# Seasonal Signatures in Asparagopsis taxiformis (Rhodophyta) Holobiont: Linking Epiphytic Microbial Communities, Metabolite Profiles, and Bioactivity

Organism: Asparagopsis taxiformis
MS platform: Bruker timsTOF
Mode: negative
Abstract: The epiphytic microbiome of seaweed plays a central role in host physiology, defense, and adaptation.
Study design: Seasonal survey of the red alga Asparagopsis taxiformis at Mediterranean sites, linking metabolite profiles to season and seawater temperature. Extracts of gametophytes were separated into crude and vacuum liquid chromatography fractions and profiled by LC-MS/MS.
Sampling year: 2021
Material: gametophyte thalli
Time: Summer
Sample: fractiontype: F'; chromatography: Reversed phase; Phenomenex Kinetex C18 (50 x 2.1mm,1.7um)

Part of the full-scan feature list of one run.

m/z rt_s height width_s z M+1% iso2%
280.0832 294 2.2e3 9 - - -
414.6839 295 3.2e3 16 - - -
412.6858 295 1.8e3 12 - - -
324.7281 295 1.7e3 10 - - -
476.7839 297 1.8e3 26 - - -
100.9858 297 1.7e3 115 - - -
236.0960 298 3.6e3 10 - - -
324.7554 298 2.2e3 64 - - -
474.7859 300 2.1e3 33 - - -
368.7462 300 2.0e3 15 - - -
430.8289 301 2.7e3 10 - - -
178.0511 301 2.5e3 9 - - -
366.7482 301 1.5e3 8 - - -
652.5966 302 2.2e3 8 - - -
650.5986 302 1.9e3 6 - - -
182.9887 302 1.5e3 27 - - -
181.1347 303 1.7e3 5 - - -
370.7440 303 1.3e3 8 - - -
464.6668 303 1.2e3 12 - - -
181.1599 304 3.9e3 14 - - -
368.8445 304 1.8e3 7 - - -
562.5992 306 3.0e3 11 - - -
550.7682 306 2.6e3 10 - - -
564.5976 306 2.5e3 12 - - -
482.6731 306 2.0e3 11 - - -
548.7708 306 1.7e3 5 - - -
484.6715 306 1.2e3 7 - - -
180.8423 308 2.0e3 68 - - -
460.6349 308 1.7e3 6 - - -
363.1552 308 1.6e3 6 - - -
184.8230 309 4.0e3 150 - - -
178.8444 309 2.1e3 81 - - -
241.0756 309 1.5e3 18 - - -
287.0652 310 2.6e3 7 - - -
289.0636 310 2.5e3 5 - - -
144.9649 310 1.9e3 204 - - -
331.0549 310 1.7e3 7 - - -
390.8458 312 3.3e3 11 - - -
394.8427 312 3.3e3 12 - - -
554.6941 312 3.1e3 10 - - -
299.0445 312 2.1e3 20 - - -
230.8309 312 2.0e3 27 - - -
556.6919 312 2.0e3 6 - - -
552.6970 312 1.9e3 6 - - -
226.8348 312 1.9e3 28 - - -
576.6810 312 1.6e3 6 - - -
462.8039 312 1.5e3 6 - - -
301.0517 312 1.1e3 9 - - -
279.9148 313 3.0e3 21 - - -
281.9134 314 3.9e3 22 - - -
213.1495 314 2.2e3 5 - - -
140.9194 314 1.1e3 16 - - -
393.1123 315 4.5e3 10 - - -
228.8331 317 3.8e3 32 - - -
221.0672 317 2.6e3 29 - - -
261.0599 317 2.2e3 33 - - -
458.8926 318 3.1e3 8 - - -
495.7571 318 2.5e3 21 - - -
482.7390 318 2.0e3 34 - - -
460.8908 318 1.8e3 6 - - -
566.7479 318 1.6e3 11 - - -
456.8943 318 1.5e3 5 - - -
564.7502 319 2.4e3 12 - - -
562.7525 319 2.0e3 6 - - -
377.9830 320 4.5e3 7 - - -
347.9743 320 4.2e3 8 - - -
379.9815 320 3.8e3 8 - - -
196.0617 320 3.7e3 15 - - -
480.7410 320 2.1e3 69 - - -
430.7596 321 3.1e3 6 - - -
432.7575 321 2.9e3 7 - - -
363.1023 321 2.9e3 8 - - -
508.7929 321 2.9e3 8 - - -
371.6780 321 2.2e3 34 - - -
506.7956 321 2.2e3 9 - - -
335.1864 322 1.6e3 18 - - -
504.7982 322 1.6e3 6 - - -
301.1194 324 1.7e3 6 - - -
526.7363 324 1.5e3 7 - - -
440.1816 325 4.2e3 8 - - -
311.1040 325 2.0e3 5 - - -
638.5978 325 1.9e3 7 - - -
636.5994 325 1.6e3 5 - - -
296.8231 325 1.2e3 9 - - -
500.6844 326 4.9e3 12 - - -
313.1197 326 4.6e3 12 - - -
420.7376 326 3.4e3 7 - - -
421.7389 326 2.8e3 6 - - -
500.1237 326 2.7e3 7 - - -
426.7312 326 2.6e3 7 - - -
498.1267 326 2.6e3 10 - - -
548.7858 326 2.4e3 6 - - -
550.7850 326 2.2e3 6 - - -
546.1132 326 1.6e3 5 - - -
480.1741 326 1.6e3 5 - - -
582.7081 326 1.3e3 10 - - -
350.8515 326 1.2e3 6 - - -
502.6818 327 3.6e3 12 - - -
498.6860 327 3.4e3 11 - - -
309.1714 327 3.2e3 14 - - -
